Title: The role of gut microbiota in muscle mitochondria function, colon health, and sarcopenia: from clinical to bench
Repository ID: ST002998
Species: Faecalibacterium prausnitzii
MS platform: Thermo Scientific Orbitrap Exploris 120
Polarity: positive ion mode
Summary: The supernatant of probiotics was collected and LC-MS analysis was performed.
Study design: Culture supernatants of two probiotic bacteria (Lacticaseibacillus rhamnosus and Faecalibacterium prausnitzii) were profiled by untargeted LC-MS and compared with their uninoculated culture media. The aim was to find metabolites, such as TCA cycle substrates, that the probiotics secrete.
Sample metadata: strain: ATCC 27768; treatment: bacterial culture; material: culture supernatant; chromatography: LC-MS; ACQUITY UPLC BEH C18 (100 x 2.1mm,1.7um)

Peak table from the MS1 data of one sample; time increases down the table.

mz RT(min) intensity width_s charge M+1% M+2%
685.3 4.28 3.0e5 6 1 37 -
655.2 4.28 2.4e5 7 - - -
351.7 4.28 2.3e5 3 - - -
429.7 4.28 2.2e5 3 - - -
98.5 4.28 2.2e5 3 - - -
262.1 4.29 2.5e6 3 - - -
347.2 4.29 1.5e6 3 - - -
408.2 4.29 1.2e6 9 1 19 -
255.1 4.29 1.0e6 4 - - -
296.2 4.29 9.2e5 4 - - -
709.3 4.29 9.0e5 3 1 49 -
618.3 4.29 8.8e5 3 1 39 -
502.2 4.29 8.5e5 3 - - -
810.3 4.29 8.2e5 3 1 47 -
862.4 4.29 6.5e5 5 1 47 -
697.3 4.29 6.0e5 4 1 36 -
758.4 4.29 5.2e5 8 - - -
298.2 4.29 4.4e5 6 - - -
299.1 4.29 4.1e5 4 - - -
713.3 4.29 3.8e5 4 - - -
605.3 4.29 3.8e5 5 - - -
452.7 4.29 3.1e5 4 - - -
714.4 4.29 3.0e5 3 - - -
722.3 4.30 2.6e6 3 1 37 11
375.2 4.30 1.7e6 3 - - -
1136.5 4.30 1.7e6 3 1 53 19
356.1 4.30 9.9e5 3 - - -
371.7 4.30 7.3e5 3 - - -
331.2 4.30 6.7e5 5 - - -
808.4 4.30 5.1e5 4 - - -
357.7 4.30 3.3e5 3 - - -
641.3 4.32 2.5e6 3 1 33 -
1096.5 4.32 2.1e6 3 1 53 18
305.2 4.32 1.6e6 4 - - -
377.2 4.32 1.4e6 5 - - -
419.2 4.32 1.1e6 3 1 34 -
378.2 4.32 8.0e5 3 - - -
376.2 4.32 7.4e5 4 - - -
534.3 4.32 6.8e5 4 - - -
395.2 4.32 5.9e5 3 - - -
563.3 4.32 4.8e5 3 - - -
604.3 4.32 4.4e5 5 - - -
478.2 4.32 4.1e5 3 - - -
459.7 4.32 4.1e5 3 - - -
291.2 4.32 4.1e5 3 - - -
1118.5 4.32 3.5e5 3 - - -
707.3 4.32 2.7e5 5 - - -
257.2 4.33 3.5e6 4 - - -
259.1 4.33 2.8e6 3 - - -
275.2 4.33 1.1e6 7 - - -
752.3 4.33 8.7e5 3 1 40 -
459.3 4.33 6.3e5 3 - - -
550.2 4.33 6.1e5 3 - - -
507.2 4.33 5.5e5 3 - - -
343.2 4.33 5.5e5 9 - - -
440.7 4.33 5.2e5 3 - - -
696.4 4.33 5.1e5 3 - - -
727.4 4.33 4.0e5 6 1 58 -
240.6 4.33 3.7e5 4 - - -
414.2 4.33 3.5e5 3 - - -
426.2 4.33 3.0e5 4 - - -
826.4 4.33 2.8e5 3 - - -
441.2 4.33 2.7e5 3 - - -
579.8 4.33 2.6e5 4 - - -
704.3 4.33 2.5e5 7 - - -
732.4 4.33 2.3e5 6 - - -
693.2 4.34 2.1e6 3 1 29 -
598.3 4.34 1.8e6 5 - - -
315.2 4.34 1.6e6 7 - - -
175.1 4.34 1.0e6 8 - - -
566.3 4.34 1.0e6 3 1 31 -
498.3 4.34 8.7e5 7 - - -
489.3 4.34 7.2e5 3 - - -
354.2 4.34 6.8e5 3 - - -
417.2 4.34 6.7e5 3 - - -
637.3 4.34 5.4e5 3 - - -
109.0 4.34 5.0e5 4 - - -
542.3 4.34 4.3e5 3 - - -
301.1 4.34 4.1e5 4 - - -
370.2 4.34 4.0e5 5 - - -
659.3 4.34 3.9e5 3 - - -
637.8 4.34 3.6e5 3 - - -
515.3 4.34 3.1e5 5 - - -
283.0 4.34 2.9e5 5 - - -
427.2 4.34 2.8e5 4 - - -
831.4 4.34 2.5e5 9 - - -
738.4 4.35 1.9e6 4 1 38 -
380.2 4.35 1.8e6 5 1 16 -
738.9 4.35 1.6e6 4 1 18 -
533.2 4.35 1.6e6 3 - - -
407.2 4.35 1.1e6 5 - - -
528.2 4.35 9.9e5 4 - - -
492.8 4.35 9.4e5 5 1 20 -
136.6 4.35 9.2e5 5 - - -
639.3 4.35 8.9e5 3 - - -
310.2 4.35 7.4e5 3 - - -
334.1 4.35 5.6e5 5 - - -
418.2 4.35 5.3e5 6 - - -
438.2 4.35 5.2e5 10 - - -
493.3 4.35 4.4e5 4 - - -
